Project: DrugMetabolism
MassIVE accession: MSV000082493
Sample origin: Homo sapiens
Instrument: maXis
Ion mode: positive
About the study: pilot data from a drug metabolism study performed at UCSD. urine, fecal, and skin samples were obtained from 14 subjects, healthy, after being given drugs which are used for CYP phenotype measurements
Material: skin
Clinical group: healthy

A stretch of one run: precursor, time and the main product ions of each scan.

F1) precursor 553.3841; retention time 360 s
strong (>30%): 553.382 550.629
medium (5-30%): 551.637 471.364
weak (<5%): 173.151 115.107 473.375 472.358 277.080

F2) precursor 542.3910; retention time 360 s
strong (>30%): 115.109 81.024 117.088 214.152 173.150 231.197
medium (5-30%): 185.131 427.304 283.283 539.540 233.174 243.178 429.288 282.288 405.249 123.114 116.111 347.320 540.440 174.153 272.197 270.152 99.076 369.262 538.529 373.244 404.236 542.393 151.065 175.133 289.238 337.144 522.363 487.319

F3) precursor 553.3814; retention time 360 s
strong (>30%): 553.385 550.630
medium (5-30%): 551.632 471.366
weak (<5%): 472.374 418.210 472.357 115.107 551.456 473.382

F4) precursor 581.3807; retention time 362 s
strong (>30%): 241.119 113.130
medium (5-30%): 451.245 161.058 578.662 242.130 339.128 121.062 226.098 162.055 337.122 579.659 289.248 468.334 144.051 210.100 113.064 579.414 89.057 133.061 149.100 293.124 366.145 443.246 179.067 533.398 291.223 445.787 109.096 117.010 266.819 272.186 344.152 350.942 365.141 397.276

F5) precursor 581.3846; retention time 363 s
strong (>30%): 241.120 113.129 121.060
medium (5-30%): 242.124 578.670 451.236 337.109 264.271 243.130 241.092 227.106 226.100 339.118 298.279 97.064 123.109 133.086 452.258 162.055 503.108 579.349 268.147 578.454 114.135 561.425 270.144 190.902 407.368 117.016 123.049 265.125 285.027 579.484 561.508 364.785 365.149

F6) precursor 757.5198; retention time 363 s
strong (>30%): 757.516
medium (5-30%): 755.601 755.544
weak (<5%): 754.475 389.250 117.087 115.070 331.740 157.125 175.123 302.208 541.389 397.237 749.733 337.122 301.174 533.383 437.792 691.297 748.284 756.005 735.272 157.100 333.210 559.534 578.510 754.791 259.120 545.362 735.203 173.079 174.072 490.267 133.082 755.043

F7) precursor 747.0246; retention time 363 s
strong (>30%): 745.512 744.844 745.176 186.122 244.165 215.144 743.564 117.085 233.174 389.248
medium (5-30%): 331.211 273.186 175.132 679.452 447.285 621.413 563.384 744.577 99.076 206.137 380.252 157.105 506.335 118.092 247.841 313.219 735.482 503.315 505.338 101.092 487.334 730.459 561.333 337.108 561.370 388.242

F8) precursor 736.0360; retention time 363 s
strong (>30%): 233.175 137.106 175.131 117.086 262.194 733.546 204.154
medium (5-30%): 108.082 101.091 115.072 166.122 267.177 157.121 235.154 99.074 409.268 425.316 467.311 603.385 600.445 176.135 367.268 291.220 481.318 433.337 554.873 484.347 234.175 242.175 466.344 233.091 309.226 186.130 273.222 342.201 467.807

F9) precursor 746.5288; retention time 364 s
strong (>30%): 186.124 744.844 215.143 302.207 117.087 273.186 233.172 447.293 244.164 175.129 505.335 621.423 81.026 302.711
medium (5-30%): 115.071 679.451 206.133 331.231 389.254 99.076 563.375 245.168 743.556 746.522 157.117 331.201 159.141 738.509 177.117 313.199 503.306 390.249 506.345 387.233 737.498 744.499

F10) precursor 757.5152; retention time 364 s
strong (>30%): 757.519
medium (5-30%): 755.596 755.048 117.086 755.534
weak (<5%): 137.102 215.145 562.347 755.466 99.062 754.592 302.724 337.106 262.198 349.264 699.427 313.199 545.364 457.287 133.101 681.460 754.548 445.243 619.417 193.194 291.213 302.213 364.248 447.299 298.139 379.147 563.358 735.487 166.120 115.074 194.151

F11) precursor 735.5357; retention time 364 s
strong (>30%): 175.129 233.171 117.088 166.130 157.121 137.101 204.152 215.148 108.082
medium (5-30%): 262.193 115.071 291.213 351.225 438.291 421.224 79.062 426.310 176.128 291.725 425.310 553.365 158.118 368.273 367.269 554.380 563.375 101.090 483.351 177.120 99.077 329.252 380.252 612.404 733.547 273.189 679.463

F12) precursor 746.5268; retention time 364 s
strong (>30%): 244.166 744.843 186.121 273.188 117.087 175.131 233.173 447.289 215.145 621.418 389.252 505.342 563.375 99.077 157.100
medium (5-30%): 81.025 679.472 157.119 302.208 185.112 206.139 115.071 331.223 737.512 101.091 743.534 387.236 331.735 87.038 291.218 680.457 742.979 448.298 360.253 243.159 313.203

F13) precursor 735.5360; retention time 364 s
strong (>30%): 175.130 117.088 137.103 233.172 166.126 108.082 262.194 291.217 204.150 157.119
medium (5-30%): 101.091 195.147 87.040 425.309 115.070 426.307 232.167 367.279 407.298 349.261 733.517 447.294 320.742 483.353 496.319 732.603 99.076 273.206 373.200 421.231 365.130 545.360 735.538 138.104 309.224 234.179

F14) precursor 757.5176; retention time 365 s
strong (>30%): 757.518
weak (<5%): 755.615 337.110 755.046 445.233 233.176 108.082 215.168 677.445 737.516 117.086 215.144 742.448 755.476 158.124 371.750 679.460 97.058 244.161 753.633 291.221 294.230 755.995 157.123 505.321 717.111 292.116 362.698 447.305 563.376 87.035 186.115 232.114 547.386

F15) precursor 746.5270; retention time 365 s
strong (>30%): 744.848 186.122 244.163 175.133 215.143 447.296 389.252 621.415 679.462 157.100 99.076 302.206 737.510 273.190 115.072
medium (5-30%): 563.376 505.341 742.995 233.174 506.347 156.091 503.319 331.234 117.088 302.708 214.137 235.160 243.154 738.500 622.421 337.098 678.452 360.257 743.545 185.118 387.246

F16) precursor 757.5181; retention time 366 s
strong (>30%): 757.520
medium (5-30%): 755.606 755.537
weak (<5%): 117.087 337.106 389.258 233.174 755.041 505.362 215.152 244.165 175.134 338.108 543.322 273.192 754.607 99.075 487.370 737.480 563.381 364.244 81.028 179.069 367.277 309.297 445.232 541.402 137.108 195.145 200.122 235.079 291.218 753.486 753.566

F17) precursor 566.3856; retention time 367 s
strong (>30%): 291.197
medium (5-30%): 179.068 292.200 115.107 428.243 138.053 121.059 249.187 135.072 563.348 137.057 337.105 310.315 276.204 321.196 270.114 505.927 339.210 545.472 298.113 485.382 563.467 191.162 253.139 250.179 564.644 546.506 97.100 109.051 299.294 120.040 251.057 311.264 430.371 291.149 469.257

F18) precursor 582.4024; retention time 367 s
strong (>30%): 582.404
weak (<5%): 307.185 243.175 138.048 214.164 579.668 166.125 330.237 272.203 311.222 580.426 115.111 120.042 81.026 337.104 580.247 175.131 326.219 137.099 179.069 367.125 579.426 261.165 286.184 579.523 430.284 97.101 161.060 265.183 441.420 267.166 372.104 431.384 291.174 444.241 571.406

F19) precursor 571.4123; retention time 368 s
strong (>30%): 173.152 81.025 185.131 115.108 214.153 569.443 117.086
medium (5-30%): 231.195 429.279 445.316 175.131 337.102 272.200 233.177 485.350 215.152 243.176 301.220 386.226 231.219 430.291 487.314 552.502 289.239 233.130 505.323 388.184 427.289 488.346 571.412 270.225 443.755 347.294 371.236 429.387

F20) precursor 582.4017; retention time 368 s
strong (>30%): 582.402
medium (5-30%): 241.120
weak (<5%): 307.190 214.146 113.130 173.152 195.065 161.057 153.052 265.177 579.661 242.125 243.174 580.395 308.195 485.348 149.064 312.184 580.434 579.405 580.603 117.017 117.077 137.064 495.144 101.052 173.116 155.086 451.241 533.859 579.450 180.082 522.967 580.675

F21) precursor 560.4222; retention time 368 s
strong (>30%): 117.087 175.131 173.151
medium (5-30%): 233.173 115.107 234.179 115.073 174.139 557.375 231.196 558.416 557.430 344.103 231.156 117.147 349.259 101.088
weak (<5%): 558.280 558.356 157.130 291.220 237.092 116.107 186.096 251.132 149.096 146.108 217.106 558.505 130.099 145.121 235.184 108.083 215.159 224.171 424.262

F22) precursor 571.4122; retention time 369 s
strong (>30%): 173.152 81.027 214.154 185.135 115.108 117.086
medium (5-30%): 231.194 243.173 174.155 233.173 569.442 488.329 493.415 369.256 429.276 407.330 445.311 545.369 255.151 387.272 389.275 569.310 371.251 277.225 302.202 430.293 116.113 138.053 133.083 101.090 369.220 175.141

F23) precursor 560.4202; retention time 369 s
strong (>30%): 175.130 115.108 117.088 173.150 233.178
medium (5-30%): 291.219 115.070 99.076 288.179 177.119 118.090 190.089 176.131 173.124 177.136 557.423 211.022 388.309 369.263 404.225 137.102 350.253 522.071 138.067 226.045 261.106 353.076 448.206 463.396 539.439 101.093 305.138 343.090 369.319 558.424 231.180

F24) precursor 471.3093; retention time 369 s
strong (>30%): 471.310
medium (5-30%): 469.390
weak (<5%): 338.099 409.368 415.365 349.238 338.944 339.299 109.100 126.132 214.176 241.182 117.090 191.110 409.194 413.386 256.168 456.407 143.067 301.210 189.164 251.173 336.229 199.179 215.184 275.194 288.122 369.194 292.182 189.085 249.145

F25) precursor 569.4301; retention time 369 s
strong (>30%): 173.151 185.133 214.156 81.025 115.107 231.195 117.086
medium (5-30%): 316.120 243.177 138.053 233.175 429.290 567.392 347.288 255.157 313.199 99.077 175.125 487.324 566.488 566.573 277.214 174.157 369.264 548.437 566.373 566.438 175.153 221.120 446.336 189.101 309.236 377.216 101.090 313.126 469.370

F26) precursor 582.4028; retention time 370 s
strong (>30%): 582.404
weak (<5%): 241.122 113.129 267.155 173.153 149.057 571.409 115.109 215.135 179.068 117.016 195.057 267.132 327.256 349.262 451.246 579.667 114.133 173.117 87.045 116.111 177.165 227.102 452.251 579.450 435.221 187.771 427.072 265.107 401.318 494.557 254.979 561.514 579.260 217.092 242.132

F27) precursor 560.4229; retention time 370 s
strong (>30%): 117.086 175.133 115.108 173.151
medium (5-30%): 291.213 176.131 166.127 101.092 116.113 365.116 127.110 233.172 115.074 193.783 321.322 175.064 558.467 159.134 337.095 448.291 549.458 195.102 466.368 101.052 147.114 404.988 309.235 251.164 281.297 105.033 138.051 367.272 521.135 557.387 145.121 262.128

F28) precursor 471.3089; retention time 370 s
strong (>30%): 471.310
medium (5-30%): 469.386 381.796 429.237 213.165 275.203 427.041 145.119 372.245 180.099 257.093 189.125 453.335 83.077 138.050 353.327 395.201 459.303 468.398 230.187 225.068 263.857 426.483 453.783 467.324
weak (<5%): 197.978 239.106 274.178 330.203 465.292 469.309 311.155 334.111 209.009 275.126 341.811

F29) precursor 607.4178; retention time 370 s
strong (>30%): 607.418
medium (5-30%): 605.410 123.081
weak (<5%): 365.134 605.370 117.090 337.100 605.338 213.185 108.081 285.070 603.893 233.170 366.145 604.363 256.249 303.156 590.549 132.040 495.293 547.369 138.054 165.012 230.939 496.285 118.092 262.252 346.136 369.167 575.456 605.271 81.065 267.125 309.143 365.243 472.291

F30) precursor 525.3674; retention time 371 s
strong (>30%): 522.598 387.226 525.366 523.599 388.235
medium (5-30%): 369.216 386.223 522.390 329.162 244.167 300.198 470.980 83.080 127.110 129.073 281.855 288.994 377.194 138.053 177.159 274.143 212.852 286.016 316.197 249.213 522.487 178.993 193.125 206.012 269.219 283.893 369.953 504.479 114.050 123.112 260.839

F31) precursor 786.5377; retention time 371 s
strong (>30%): 786.538 783.873
medium (5-30%): 784.209 783.533 782.625 365.131 783.619 366.146 784.594 217.102
weak (<5%): 506.096 233.175 679.462 784.638 446.223 389.257 518.328 337.104 421.997 218.108 125.079 273.188 356.927 746.435 192.104 369.251 604.527 237.100 265.149 317.920 441.206 586.831 619.395 623.918 684.923 785.019

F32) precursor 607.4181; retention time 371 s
strong (>30%): 607.416
medium (5-30%): 604.359 585.107 605.509 604.458 233.188 280.266 383.033 309.016 365.125 221.090 590.498 179.112 283.223 283.263 421.354 445.277 605.449 473.454 195.014 465.308 137.131 164.097 295.154 123.114 195.105 262.266 404.220 389.250 506.041 515.452 496.275 175.139 257.042 307.263 357.262

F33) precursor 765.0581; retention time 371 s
strong (>30%): 175.131 233.173 137.103 117.087 204.152 262.192 166.128 108.082
medium (5-30%): 291.219 157.120 763.555 101.092 407.302 367.273 762.554 337.105 761.548 425.309 599.460 115.071 320.235 87.041 195.145 349.268 99.076 302.207 133.082 176.131 447.249 483.358 485.365 186.121 487.317 233.143 274.202 466.351

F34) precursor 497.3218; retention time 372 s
strong (>30%): 497.322
medium (5-30%): 489.809 426.797 338.111 495.338 217.100 318.785 328.102 495.569 381.808 369.810 319.796 494.591 197.087 297.160 409.309 276.792 301.801 433.403 172.015 440.925 336.804 144.134 225.101 256.133 257.109 258.169 356.179 398.796 414.809 453.458 478.985 159.077 171.153 341.807 107.080

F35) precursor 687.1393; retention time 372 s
strong (>30%): 687.138 604.447 603.450
medium (5-30%): 685.437 685.500 175.132 605.447 583.344 262.186 327.301 223.102 264.849 233.176 383.354 403.131 668.362 117.082 455.046 527.849 319.181 356.066 265.005 369.230 496.325 250.195 257.100 313.200 389.251 395.806 569.383 667.013 683.651 684.454 685.331 179.101 234.185

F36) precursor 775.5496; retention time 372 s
strong (>30%): 244.165 302.208 186.123 215.144 175.133 679.463 505.337 389.250 621.420 273.187 337.103 563.377 737.495 115.072 117.090 157.101 680.469 233.177 447.306
medium (5-30%): 561.356 302.706 101.090 331.228 264.178 214.135 185.114 81.026 331.728 206.143 564.383 371.237 243.156 772.516 772.013 272.176 159.137

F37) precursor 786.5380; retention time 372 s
strong (>30%): 786.537
medium (5-30%): 783.537 784.205 782.619 783.867 784.542
weak (<5%): 365.133 783.620 784.081 389.249 173.079 784.126 117.088 366.142 588.547 782.887 505.333 186.123 447.273 743.454 662.672 626.588 784.911 302.695 418.792 679.455 766.551 784.882 244.160 657.492 782.513 158.107 661.976 232.161 324.145 467.809

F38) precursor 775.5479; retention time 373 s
strong (>30%): 175.131 186.123 215.144 244.165 273.187 447.292 233.173 302.208 505.333 99.078 157.120 679.459 157.100 563.384 115.071 621.421
medium (5-30%): 389.253 117.089 101.092 185.115 206.137 243.157 772.013 561.360 331.232 214.133 622.416 737.483 360.251 506.339 325.223 619.406 272.184 503.324 87.041 680.463

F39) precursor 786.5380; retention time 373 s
strong (>30%): 786.537
medium (5-30%): 784.203 784.555 783.546 783.865
weak (<5%): 782.620 784.052 273.184 365.140 447.296 784.608 99.077 621.414 389.250 783.641 117.088 665.645 784.278 745.520 251.184 505.326 562.361 243.103 455.308 768.873 309.226 485.331 663.452 390.272 620.460 643.479 271.254 276.251 366.143 496.823 215.142

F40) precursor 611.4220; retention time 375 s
strong (>30%): 611.427
medium (5-30%): 423.365 424.365
weak (<5%): 294.289 337.101 609.450 214.155 177.104 372.230 159.139 350.268 265.139 175.130 609.520 123.077 231.191 282.256 342.914 234.164 319.161 243.173 277.151 166.124 365.119 387.270 85.088 294.191 296.147 590.460 608.956 563.518 578.254
